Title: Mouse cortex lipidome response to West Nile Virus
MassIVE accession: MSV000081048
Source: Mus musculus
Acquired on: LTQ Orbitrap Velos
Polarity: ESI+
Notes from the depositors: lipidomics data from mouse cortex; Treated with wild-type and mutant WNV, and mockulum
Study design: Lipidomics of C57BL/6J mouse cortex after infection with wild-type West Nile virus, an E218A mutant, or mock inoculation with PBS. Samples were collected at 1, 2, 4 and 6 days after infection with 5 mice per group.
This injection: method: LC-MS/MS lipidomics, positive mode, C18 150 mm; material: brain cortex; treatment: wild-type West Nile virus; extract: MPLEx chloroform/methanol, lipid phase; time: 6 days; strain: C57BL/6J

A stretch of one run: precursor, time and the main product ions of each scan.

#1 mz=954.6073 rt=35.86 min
(643.3250 50.5), (661.3215 30.4), (834.5381 86.8), (867.5737 54.6), (869.5823 70.3), (896.4893 45.5), (898.3737 100.0), (911.7256 29.1), (935.6935 29.1), (936.5281 60.7)

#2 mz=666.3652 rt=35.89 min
(215.1424 3.5), (223.0512 4.5), (271.2050 7.4), (279.1138 9.4), (335.1762 10.1), (433.1528 5.6), (453.1213 8.8), (509.1843 39.1), (565.2464 12.7), (621.3092 100.0)

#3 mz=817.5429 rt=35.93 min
(163.1113 29.0), (184.0728 25.2), (203.1453 3.8), (219.1737 100.0), (341.3034 6.1), (342.3078 6.6), (368.1780 4.0), (370.8871 3.9), (552.2742 3.8), (607.6495 4.2)

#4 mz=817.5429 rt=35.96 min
(219.1710 13.4), (576.3105 74.2), (631.8577 24.2), (632.4622 100.0), (687.6332 9.1), (688.3920 23.8), (756.6283 8.3), (774.4641 8.5), (781.3671 8.6), (799.5199 28.9)

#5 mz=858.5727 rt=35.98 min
(110.0212 4.4), (120.9659 19.0), (184.0730 71.1), (207.9976 100.0), (487.2167 3.1), (651.5319 16.2), (673.5146 31.9), (771.4897 4.6)

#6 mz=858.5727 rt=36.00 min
(207.9549 13.1), (651.5588 21.3), (662.4930 5.1), (673.5367 100.0), (691.6133 4.8), (760.4147 8.9), (771.5703 46.9), (822.5063 5.8), (840.5682 17.4), (858.5624 19.9)

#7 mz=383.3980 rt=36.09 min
(156.9559 11.5), (177.0803 9.3), (207.2569 10.7), (233.1820 9.9), (247.2571 27.1), (323.1768 33.1), (325.2212 13.5), (337.2239 16.3), (338.3885 19.8), (365.3474 100.0)

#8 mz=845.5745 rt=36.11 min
(163.1112 19.7), (164.9174 5.8), (184.0728 35.0), (185.0748 6.5), (198.8741 4.2), (219.1733 100.0), (662.4808 41.9), (704.4916 14.2), (721.4973 16.9), (786.4807 9.8)

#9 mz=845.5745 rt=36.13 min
(219.1145 9.9), (576.1891 43.5), (632.3674 30.3), (704.5616 10.9), (721.6202 13.5), (758.5846 15.5), (785.5085 8.5), (786.5535 100.0), (802.4501 39.1), (827.5043 67.1)

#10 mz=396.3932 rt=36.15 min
(173.0330 26.4), (198.1688 27.0), (214.0916 22.7), (223.0164 100.0), (277.1551 24.1), (297.3132 22.5), (310.8179 49.5), (322.1690 48.4), (341.2628 32.7), (378.3009 28.5)

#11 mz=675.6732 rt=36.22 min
(341.1694 37.8), (428.3513 23.5), (490.3464 29.2), (508.2390 28.3), (513.4370 33.9), (518.6711 21.9), (589.4310 45.1), (591.4615 26.9), (619.2692 59.6), (657.6603 100.0)

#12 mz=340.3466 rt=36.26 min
(256.1907 4.2), (303.2538 3.3), (304.2383 3.8), (305.2682 47.6), (322.2838 6.5), (323.3055 100.0)
